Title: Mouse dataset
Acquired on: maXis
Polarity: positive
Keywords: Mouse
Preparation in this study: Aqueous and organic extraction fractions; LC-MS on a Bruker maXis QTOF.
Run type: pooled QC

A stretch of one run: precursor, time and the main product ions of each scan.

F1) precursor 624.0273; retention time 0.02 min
Ion m/z  height
393.9681  4
475.9913  4
477.9897  7
540.0049  12
558.0154  4
622.0288  100
624.0353  3

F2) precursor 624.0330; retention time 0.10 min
Ion m/z  height
393.9719  3
455.9873  3
477.9898  5
540.0054  13
622.0288  100
624.0359  4

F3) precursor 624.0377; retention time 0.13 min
Ion m/z  height
393.9720  3
455.9859  4
475.9915  4
477.9908  8
540.0052  13
558.0141  6
622.0295  100

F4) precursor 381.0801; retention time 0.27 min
Ion m/z  height
104.1089  10
112.8939  10
120.9747  11
137.0694  11
184.9342  10
185.9588  33
196.8771  20
198.8813  14
201.9343  64
203.0535  100
203.9327  16
207.0480  10
212.8503  14
214.8446  13
236.9917  28
237.0706  11
263.0576  11
280.1039  11
296.0650  34
323.1354  23
352.0249  10
379.1316  21

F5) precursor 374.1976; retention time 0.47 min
Ion m/z  height
102.0546  27
129.1026  100
130.0493  21
130.0854  67
136.0659  20
145.0616  36
147.0748  19
147.1127  86
159.0764  32
183.1142  29
185.1641  85
187.0712  51
195.0719  22
199.0693  23
201.1219  42
209.0924  24
226.1180  24
245.0737  21
246.1574  22
260.1920  22
262.1402  85
263.1452  22

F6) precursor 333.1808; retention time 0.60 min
Ion m/z  height
102.0567  13
110.0715  100
120.0818  24
129.1006  24
130.0495  15
130.0857  22
141.0631  15
147.1137  19
156.0752  19
164.1175  24
169.1323  40
187.1426  24
196.1434  29
197.1275  49
198.1306  17
209.1401  31
221.1037  17
237.1359  14
248.1587  22
249.0959  20
267.1100  26
288.1089  16

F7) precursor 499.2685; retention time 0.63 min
Ion m/z  height
110.0720  100
120.0763  37
127.0878  34
129.1026  42
130.0863  33
169.0965  58
169.1330  81
171.1128  56
187.1076  34
199.1069  82
209.1407  38
212.1330  37
237.1388  45
240.1376  43
248.1612  47
347.2332  36
354.1391  95
425.2195  44
448.7412  95
449.2508  58
453.2090  70
499.2745  65

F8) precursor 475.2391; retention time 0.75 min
Ion m/z  height
101.0688  11
129.1015  12
130.0482  19
134.0429  13
136.0738  10
138.0887  9
141.1043  13
148.0601  39
156.1007  8
159.1093  9
175.1178  13
183.1117  48
186.1227  10
197.1305  9
200.1415  11
201.0901  9
201.1221  100
202.1249  20
208.1099  9
229.1170  44
247.1284  46
248.1327  10

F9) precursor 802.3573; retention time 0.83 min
Ion m/z  height
185.0923  22
196.0558  23
213.0879  41
242.1473  24
243.1092  40
308.1603  25
326.1684  40
339.2062  19
343.1959  29
344.1519  23
349.1262  32
454.2274  51
455.2346  23
459.1837  30
460.1711  33
477.1933  55
551.2465  23
569.2761  25
669.3094  45
785.3417  25
786.3353  21
802.3513  100

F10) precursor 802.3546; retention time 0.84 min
Ion m/z  height
183.1483  22
185.0931  23
213.0849  47
217.0803  21
235.0957  23
243.1104  28
326.1661  57
332.1032  23
343.1993  21
349.1416  24
442.1566  21
443.1435  22
453.2464  26
454.2296  67
459.1848  37
477.1928  41
568.2726  51
569.2647  22
669.3155  29
670.3126  34
785.3481  28
802.3562  100

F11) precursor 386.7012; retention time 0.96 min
Ion m/z  height
110.0712  100
120.0811  28
129.1012  41
130.0868  39
136.0777  21
147.1125  27
155.0825  39
159.0757  51
169.0973  19
173.0899  25
178.1334  28
183.1508  30
187.0686  25
188.0707  29
195.0736  28
203.1357  29
211.1441  24
212.1037  19
223.1538  40
244.1640  35
251.1499  19
252.0744  20

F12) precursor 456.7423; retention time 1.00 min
Ion m/z  height
110.0712  100
129.1021  68
130.0857  37
136.0744  29
147.1143  44
159.0737  30
164.1158  36
166.0617  36
178.1337  25
197.1277  32
209.1390  37
220.1057  64
223.1552  46
237.1325  96
238.1411  23
240.1342  24
251.1493  46
258.1440  42
276.1526  30
347.1892  26
350.2206  22
407.2085  43

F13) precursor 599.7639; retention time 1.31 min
Ion m/z  height
76.9428  14
136.0754  100
137.0783  16
175.0748  14
213.1178  13
215.1336  16
216.1050  18
235.1466  15
244.1330  14
262.1410  17
272.1136  14
272.1399  15
326.1657  15
338.1350  18
345.1729  15
348.1190  25
365.2411  16
366.1340  15
373.1357  15
433.2371  19
502.1780  14
562.2783  17

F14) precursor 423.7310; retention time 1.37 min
Ion m/z  height
102.0527  28
114.0538  11
120.0804  100
121.0825  11
129.1032  47
130.0878  17
136.0752  36
147.0734  11
155.0804  11
173.1264  10
177.1017  13
185.0880  11
191.1163  10
201.1240  10
230.1476  13
245.0740  10
248.1587  14
249.1568  10
276.1346  15
331.2011  14
376.2515  13
377.2563  11

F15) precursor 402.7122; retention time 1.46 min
Ion m/z  height
110.0718  24
120.0817  100
129.1041  30
147.1104  29
158.0924  32
159.0739  26
169.0574  32
169.0970  26
173.0943  30
173.1281  69
181.0553  22
183.0730  39
185.0574  25
185.0887  30
187.0734  25
187.1062  32
189.0813  31
201.1225  32
208.0741  23
224.1091  22
244.1651  65
255.0978  23

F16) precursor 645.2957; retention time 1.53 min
Ion m/z  height
147.1113  29
167.0845  29
183.1492  32
185.0913  98
196.0623  35
213.0866  100
225.0987  24
226.0807  21
245.0749  25
248.1591  60
266.1429  28
326.1657  27
359.1885  23
442.1560  29
454.2289  34
473.7137  21
488.2396  36
506.2466  34
587.7781  27
621.2785  21
636.8101  25
645.2922  33

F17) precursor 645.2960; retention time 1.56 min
Ion m/z  height
129.1031  33
130.0881  25
136.0598  29
147.1125  39
183.1469  39
185.0906  100
186.0927  24
196.0594  27
213.0882  96
214.0874  29
216.1022  32
243.1074  24
248.1601  59
259.0937  35
326.1706  50
341.1758  24
359.1945  33
424.1434  30
454.2255  29
568.2667  23
621.2828  22
645.2881  69

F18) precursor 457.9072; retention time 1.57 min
Ion m/z  height
110.0707  24
129.1009  51
136.0742  46
140.0700  81
157.0945  31
167.0841  60
173.1268  25
183.1481  38
185.0917  36
202.1146  26
203.1021  100
208.1073  38
213.0831  34
222.1230  31
230.1112  53
231.0967  47
234.1440  100
235.1541  24
242.1162  28
249.1131  25
331.1966  70
332.1948  38

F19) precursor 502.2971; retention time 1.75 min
Ion m/z  height
116.0727  12
129.0995  12
131.1166  12
158.0941  12
173.0920  14
173.1339  13
175.1200  27
187.1071  12
187.1416  22
215.1041  14
215.1362  28
217.0835  23
253.0887  11
300.1551  13
328.1890  13
367.1873  14
377.1465  15
382.2034  13
460.2715  14
484.2908  13
499.7282  14
502.2995  100

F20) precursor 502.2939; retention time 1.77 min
Ion m/z  height
129.1031  22
147.0793  10
158.0919  11
175.1170  14
181.0959  10
185.1651  11
187.1444  10
188.1014  9
213.0818  11
215.1034  17
217.0798  18
241.0910  12
256.9917  9
261.1444  10
271.1740  9
274.1328  12
312.1721  11
314.2032  15
370.1629  11
486.2751  9
500.3517  10
502.2959  100

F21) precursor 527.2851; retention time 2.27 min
Ion m/z  height
110.0724  27
129.1002  25
175.1181  29
185.0902  24
185.1650  29
223.0797  25
226.1534  44
229.1526  23
239.1062  36
268.1558  24
270.0932  27
328.1963  21
345.1370  27
372.6843  28
373.7031  30
393.6886  22
413.1949  21
420.9661  24
421.2112  100
421.7141  69
422.2119  32
476.1966  23

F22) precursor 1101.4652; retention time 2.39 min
Ion m/z  height
155.0866  12
241.0829  12
284.1267  17
414.1664  19
444.1745  10
523.2310  14
528.1879  14
529.1838  11
541.2098  11
561.2462  13
638.2438  9
656.2545  20
670.2606  10
727.2763  33
728.3176  17
768.2896  10
827.3641  10
844.3608  48
845.3562  22
894.5157  9
895.3441  9
1101.4691  100

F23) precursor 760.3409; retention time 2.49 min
Ion m/z  height
129.1017  68
130.1071  15
183.1494  17
185.0910  71
196.0607  17
213.0854  100
221.1252  13
230.1493  25
245.0817  14
249.1055  30
298.1735  18
308.1626  14
326.1696  36
339.1993  14
377.2002  17
454.2310  25
478.2491  38
669.3104  13
751.3392  19
751.8281  14
752.3394  18
760.3397  73

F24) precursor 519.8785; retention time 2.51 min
Ion m/z  height
110.0707  28
120.0787  55
129.0631  36
129.1020  100
136.0744  40
159.0773  29
166.0631  29
175.1193  31
176.0840  29
187.1089  29
189.0864  44
212.1025  30
213.0827  48
230.1462  31
318.1447  42
337.1942  36
355.1513  29
361.1139  31
405.1845  31
481.5420  32
498.6924  29
512.1777  33

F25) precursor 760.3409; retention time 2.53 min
Ion m/z  height
129.1024  48
183.1486  17
185.0918  55
213.0861  100
214.0883  12
230.1490  47
242.1519  16
249.1089  35
308.1588  14
326.1702  47
327.1750  13
339.2021  13
343.1971  25
377.2036  33
454.2276  36
459.1856  13
478.2496  25
568.2742  19
686.8199  15
751.3321  15
752.3248  20
760.3417  88

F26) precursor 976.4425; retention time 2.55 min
Ion m/z  height
343.2093  17
374.1648  6
440.2414  6
458.2358  8
459.2303  6
462.1949  6
507.7012  5
532.2301  5
548.1631  6
566.5573  5
592.1941  5
593.1728  5
629.0696  5
632.2933  6
649.6003  6
678.3994  7
775.8723  5
790.6266  5
876.8891  5
924.2585  5
927.8802  5
976.4454  100

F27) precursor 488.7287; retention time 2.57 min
Ion m/z  height
120.0814  100
121.0841  8
129.0656  4
140.0818  5
158.0921  8
173.0552  6
175.1185  13
177.1017  16
191.1175  8
205.0969  8
212.1395  4
244.0919  4
255.1452  32
256.1474  5
272.1704  12
276.1339  11
288.0819  10
343.2081  24
344.2115  6
359.1206  4
458.2346  15
459.2375  4

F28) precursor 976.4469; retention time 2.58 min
Ion m/z  height
120.0853  5
144.0696  5
158.0726  5
173.1462  5
255.1446  6
276.1395  6
343.2109  18
374.1613  5
458.2346  6
459.2334  5
588.0223  6
608.2161  7
630.2237  5
634.2671  6
640.1399  5
660.1534  5
716.6352  5
768.7603  5
787.3011  5
825.6746  5
974.4751  6
976.4412  100

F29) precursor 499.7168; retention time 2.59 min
Ion m/z  height
101.0688  36
110.0716  42
120.0812  31
121.0838  29
129.1012  48
135.0728  52
136.0771  43
158.0912  35
169.0961  32
169.1326  33
175.1175  80
183.1135  35
215.1403  57
240.1366  30
244.0785  30
251.1056  79
258.1078  31
272.1677  52
312.1105  31
325.1441  30
343.2074  31
499.7165  100

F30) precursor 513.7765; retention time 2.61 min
Ion m/z  height
129.1043  46
130.0849  24
147.1108  25
156.0765  26
158.0907  49
167.0860  28
169.0971  25
185.0901  30
185.1651  81
186.1674  31
187.1092  26
199.1072  52
203.0997  27
205.1010  24
209.0903  30
213.1559  100
215.1267  34
272.1693  35
298.1367  34
343.1750  32
426.2345  32
444.2430  29

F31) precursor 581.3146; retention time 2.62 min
Ion m/z  height
129.1024  24
136.0739  23
141.1024  23
147.1130  42
167.1177  21
169.0960  100
173.1270  30
187.1099  25
201.1221  20
227.1025  22
237.1336  23
240.1329  85
241.1337  38
258.1438  28
283.1773  19
298.1426  40
312.1794  36
323.1688  24
326.1326  21
444.2418  48
524.2548  20
571.3037  23

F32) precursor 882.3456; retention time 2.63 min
Ion m/z  height
227.1030  26
235.1069  19
284.1227  16
371.1534  18
399.1551  9
407.1551  21
458.1799  15
476.1971  100
477.2003  25
478.1936  9
504.2055  9
591.2222  13
592.2330  8
633.2484  13
648.2580  8
672.2579  10
690.2728  14
691.2736  9
692.2800  9
777.3004  18
778.3085  14
882.3488  83

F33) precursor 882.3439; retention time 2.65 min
Ion m/z  height
199.1080  16
207.1115  15
227.1019  28
232.0958  8
235.1074  8
284.1266  17
320.1257  8
371.1543  23
389.1419  12
399.1525  10
407.1627  12
458.1842  21
476.1978  100
477.1993  30
543.2054  9
633.2449  16
648.2510  11
690.2642  10
777.3049  22
778.3094  13
864.3156  11
882.3442  86

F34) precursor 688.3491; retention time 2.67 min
Ion m/z  height
102.0564  11
114.0574  12
120.0795  13
147.1136  10
213.0869  13
217.0862  10
218.1474  17
229.0821  34
230.0836  21
231.1263  11
243.1395  10
245.0751  46
246.0767  14
313.1300  10
330.1279  13
331.2401  13
357.1789  10
358.1240  86
382.1699  11
419.1224  11
471.2067  23
688.3448  100

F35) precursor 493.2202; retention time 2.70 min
Ion m/z  height
103.0578  38
110.0700  42
115.0483  34
120.0810  81
127.0461  42
129.1022  58
136.0753  94
166.0896  35
170.0595  41
173.0551  53
175.1173  49
181.0579  45
200.1388  40
201.0315  36
201.1232  44
212.1050  45
216.0975  37
229.1277  38
258.1455  100
315.1726  37
401.1408  40
439.2138  54

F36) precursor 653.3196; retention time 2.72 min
Ion m/z  height
120.0790  26
161.1254  20
171.0732  17
171.1096  23
175.1169  41
185.0900  30
201.1244  17
242.1434  17
259.1393  20
262.1691  28
262.2119  19
285.1117  18
307.1744  19
326.1711  18
344.1692  18
360.1540  20
360.1816  27
411.1662  18
411.2010  19
547.2782  18
651.7868  17
653.3208  100

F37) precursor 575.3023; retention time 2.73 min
Ion m/z  height
129.1043  7
147.1112  12
157.0608  8
185.1641  100
186.1679  12
187.1057  15
189.0867  19
213.1594  31
214.1594  7
216.1314  8
217.0823  39
234.1428  29
272.0902  10
286.1030  10
290.0997  31
304.1111  9
333.2118  19
389.1663  16
432.2758  10
460.2361  8
488.1580  12
506.1704  21

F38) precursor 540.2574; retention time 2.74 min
Ion m/z  height
136.0751  100
145.0985  18
153.0634  23
157.0658  25
158.0896  18
166.0518  28
175.1185  37
183.0761  34
189.0874  18
200.1016  40
246.1243  18
247.1060  23
255.1668  18
265.1183  31
272.1347  39
293.1101  20
294.1147  22
301.1455  25
309.1150  17
355.1543  17
377.1453  17
473.2836  27

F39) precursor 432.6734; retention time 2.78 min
Ion m/z  height
110.0705  100
127.0386  65
129.0651  40
129.1018  61
130.0518  50
136.0753  52
147.1100  38
157.1356  52
159.0886  41
169.1333  41
173.1299  55
187.1398  40
199.1074  41
240.1013  36
268.1060  52
271.0599  69
281.0960  40
290.1058  54
351.1853  44
352.1139  37
397.1503  55
432.6738  41

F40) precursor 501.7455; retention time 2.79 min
Ion m/z  height
102.0559  34
127.0851  13
129.1028  21
130.0493  17
136.0755  17
157.1330  15
158.0907  15
175.1213  15
181.0613  40
183.1100  14
185.1280  14
187.0692  23
198.0863  15
199.0721  23
201.0836  16
217.0813  100
232.1376  18
238.1199  15
244.0916  31
245.0772  56
312.1569  13
315.1295  19

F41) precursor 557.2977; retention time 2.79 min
Ion m/z  height
129.0639  35
130.0865  27
147.1130  29
169.0941  34
181.0599  100
185.0917  26
197.1033  47
198.0860  76
199.1052  36
209.0553  59
215.1400  42
216.0976  27
225.0960  44
226.0797  46
251.1312  30
260.1937  34
295.1458  24
359.2595  27
384.1819  28
426.2019  25
436.2512  51
436.7541  24

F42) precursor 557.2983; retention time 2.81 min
Ion m/z  height
130.0851  30
139.0483  25
147.1132  54
167.0442  21
171.1117  25
181.0605  100
186.0882  30
197.1021  29
198.0845  71
199.1092  27
201.0871  35
216.0963  25
225.0982  36
226.0809  57
243.1122  23
260.1944  49
295.1426  27
313.1483  39
436.2522  24
513.2278  51
514.2271  24
548.2842  45

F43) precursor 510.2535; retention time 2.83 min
Ion m/z  height
115.0475  32
129.1025  45
136.0761  30
147.1127  40
157.0611  70
159.0750  39
175.0697  100
181.0992  32
187.1083  31
201.1256  30
203.0650  96
213.0837  39
216.0948  30
240.1342  33
258.1426  37
259.1037  39
260.0858  69
276.1539  31
328.1522  33
345.1813  35
356.1419  34
447.2157  62

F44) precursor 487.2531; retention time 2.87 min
Ion m/z  height
102.0540  45
104.0541  66
110.0729  29
120.0800  62
129.1024  100
136.0749  32
146.0630  86
147.1143  40
169.0960  27
169.1341  29
171.1085  27
174.0562  60
175.1197  30
199.1055  41
201.0846  34
227.1011  57
240.1351  54
272.1678  27
275.2071  62
303.1020  63
355.1986  29
391.7274  32

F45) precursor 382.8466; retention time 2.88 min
Ion m/z  height
103.0565  25
110.0722  100
120.0797  67
126.0918  39
129.1026  37
136.0764  62
147.1127  34
158.0852  24
159.0764  29
166.0621  28
175.1176  31
176.0844  27
177.0306  24
179.0426  25
227.0658  31
231.0430  24
249.0955  29
258.1435  34
267.1065  40
274.1171  30
313.2052  25
381.2046  41

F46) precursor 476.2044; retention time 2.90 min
Ion m/z  height
131.9934  30
136.0756  33
145.0589  35
149.0203  23
158.0938  30
173.1303  33
175.1187  65
177.0123  23
199.0739  28
201.1222  31
205.0076  32
213.1572  24
219.0242  58
229.0101  48
229.1163  29
232.0916  42
244.1628  23
247.0200  29
269.1246  23
287.1337  32
304.1615  55
403.2290  100

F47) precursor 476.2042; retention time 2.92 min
Ion m/z  height
110.0714  28
117.0678  26
120.0801  29
131.9921  37
145.0591  28
149.0208  27
158.0932  25
173.1274  58
175.1188  98
177.0151  27
201.1234  56
205.0085  35
219.0244  94
227.1036  26
229.0110  53
232.0923  34
244.1593  29
247.0207  25
269.1251  28
287.1337  25
304.1594  58
403.2302  100

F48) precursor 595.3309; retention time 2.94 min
Ion m/z  height
110.0694  35
129.1021  40
136.0761  30
141.1042  64
159.1115  23
169.0591  23
169.0959  91
169.1274  30
170.0996  34
182.0816  24
187.1046  34
240.1351  100
255.1409  27
258.1448  32
283.1749  31
298.0537  24
300.1585  27
309.1273  24
311.1716  40
327.1685  28
473.2743  27
479.2639  25

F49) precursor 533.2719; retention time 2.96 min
Ion m/z  height
110.0722  27
129.1029  26
136.0751  39
155.0857  22
158.1010  23
173.1279  100
174.1331  16
175.1235  27
183.1087  15
185.1668  16
187.1059  18
190.0839  15
195.0817  17
199.1053  16
201.1204  53
203.1218  58
217.0807  16
231.1128  25
239.1344  15
244.1279  21
313.1466  16
521.2453  15

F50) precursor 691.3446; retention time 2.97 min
Ion m/z  height
116.0687  27
129.1037  32
155.0832  22
169.0961  30
186.0874  23
201.0971  22
217.0847  22
229.0922  22
240.1350  34
241.0799  27
259.0923  34
342.1327  49
343.1317  30
370.1691  28
408.2262  27
475.1783  23
479.2627  26
512.2191  29
545.2224  22
646.3198  22
688.3600  26
691.3459  100

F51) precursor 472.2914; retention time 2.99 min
Ion m/z  height
110.0703  42
120.0814  36
129.1023  100
130.0636  23
136.0737  22
143.1163  20
147.1098  21
155.0790  30
173.1265  21
175.1184  39
185.0902  19
185.1300  20
187.1425  32
195.0765  22
199.1809  22
200.1366  20
212.0974  25
227.1745  22
242.1858  23
243.1357  22
287.1272  20
339.1927  23

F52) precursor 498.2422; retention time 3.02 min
Ion m/z  height
102.0552  33
110.0712  100
129.1027  74
132.0803  38
136.0747  51
155.0789  35
155.1187  34
159.0917  75
159.1129  33
175.1187  53
199.1071  49
201.1219  39
207.1110  55
215.1079  43
215.1395  35
378.1336  38
421.2162  39
464.2340  44
466.2709  35
495.2927  46
496.2478  37
496.3067  52

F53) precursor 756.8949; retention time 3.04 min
Ion m/z  height
129.1026  31
184.1052  19
212.1017  39
220.1391  20
266.1472  35
276.1518  15
307.1759  19
308.1605  38
309.1604  17
313.1800  23
325.1848  70
326.1821  16
442.2306  15
509.2116  13
555.2953  12
594.8019  29
651.8540  13
747.9176  19
748.3885  26
748.8799  21
753.3152  13
756.8990  100

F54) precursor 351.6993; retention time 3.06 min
Ion m/z  height
110.0703  19
116.0698  14
119.0485  21
120.0798  63
121.0846  16
129.1000  20
136.0757  100
137.0785  15
140.0839  19
143.1165  25
148.0767  14
157.0959  17
158.0910  20
159.1122  15
169.1332  44
175.1182  63
185.0931  17
197.1261  14
217.1299  15
255.1436  92
256.1474  17
272.1710  44

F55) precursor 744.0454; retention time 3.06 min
Ion m/z  height
168.0665  31
183.0777  28
183.1477  32
185.0881  57
203.1003  100
204.0875  34
216.1299  41
230.1090  42
231.0970  50
244.1286  32
258.1079  38
258.1465  38
291.1204  28
297.1521  29
313.1903  34
325.1853  28
387.2003  32
388.2054  27
429.2211  28
447.1949  31
595.3091  36
744.0380  91

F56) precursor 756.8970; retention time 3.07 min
Ion m/z  height
141.0958  39
169.0987  58
183.1463  64
195.0811  45
209.0915  43
212.1011  97
241.1300  39
244.1589  40
258.1431  54
266.1510  48
300.1167  38
307.1727  55
308.1600  100
309.1637  41
325.1907  67
387.1968  44
541.3039  47
543.2814  39
748.3891  48
749.8732  42
754.3618  44
756.9022  91

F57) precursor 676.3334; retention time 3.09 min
Ion m/z  height
106.0465  36
129.0646  35
129.1019  100
187.0686  36
203.1018  95
216.1333  34
222.1244  51
230.1162  37
231.0960  74
240.1306  33
258.1044  42
313.1887  31
416.1920  30
456.2028  40
507.2537  29
507.7733  31
514.2520  44
525.2693  34
543.2640  35
610.3197  32
619.3025  38
656.3570  30

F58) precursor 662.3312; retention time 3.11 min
Ion m/z  height
129.0671  27
129.1022  100
167.0827  35
167.1230  27
169.0958  37
183.1485  77
184.1090  48
187.0715  38
195.0758  45
211.1451  51
212.1015  57
215.1360  35
216.1328  35
217.0806  65
240.1377  28
241.0804  32
266.1517  40
308.1588  86
325.1845  53
442.2254  29
498.2382  28
543.2737  34

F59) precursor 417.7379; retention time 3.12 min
Ion m/z  height
101.1108  23
110.0712  24
120.0789  51
127.0872  23
129.1028  38
136.0755  67
143.1176  100
147.1136  41
155.0813  25
159.0935  38
167.0836  25
171.1132  24
187.1451  24
207.1091  24
215.1367  26
223.1059  87
244.1658  69
251.1055  30
286.1378  21
301.1881  89
359.2319  21
414.2693  33

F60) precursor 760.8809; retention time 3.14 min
Ion m/z  height
169.0976  46
213.0852  19
240.1333  46
241.0821  18
258.1461  14
259.0919  18
284.1284  14
298.1379  17
311.1656  18
342.1282  100
343.1339  19
360.1404  44
408.2214  28
409.2181  14
413.1673  64
431.1770  25
444.2443  33
445.2466  15
545.7949  20
546.2896  22
612.3365  56
670.2918  15

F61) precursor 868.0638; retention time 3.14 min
Ion m/z  height
102.0517  27
129.1036  51
183.1523  29
185.0903  100
186.0975  28
199.0729  30
213.0875  97
216.0992  41
242.1478  33
244.0977  39
245.0804  30
308.1568  36
326.1732  68
454.2297  61
460.2020  83
568.2600  27
726.3344  36
777.2944  36
843.4254  73
861.6996  29
866.3494  39
868.0710  76

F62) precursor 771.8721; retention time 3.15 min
Ion m/z  height
141.0987  36
147.1135  25
157.1339  25
169.0968  40
185.0877  35
195.0748  29
203.1033  25
213.0856  71
240.1313  44
241.0829  43
256.1371  30
259.0910  28
275.1687  26
342.1297  76
348.1592  27
357.1740  25
413.1661  31
430.2112  27
444.2458  31
769.3680  26
770.3322  30
771.8661  100

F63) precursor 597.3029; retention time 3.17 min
Ion m/z  height
101.0707  35
102.0570  32
129.1017  100
130.0492  23
136.0730  23
146.0650  27
147.1114  29
155.0802  27
174.0572  28
175.1190  31
213.0828  39
215.1421  27
226.1234  28
235.1199  24
243.1449  23
269.1594  24
303.1014  45
319.1714  66
525.2482  22
582.3011  38
582.8006  26
597.2987  32
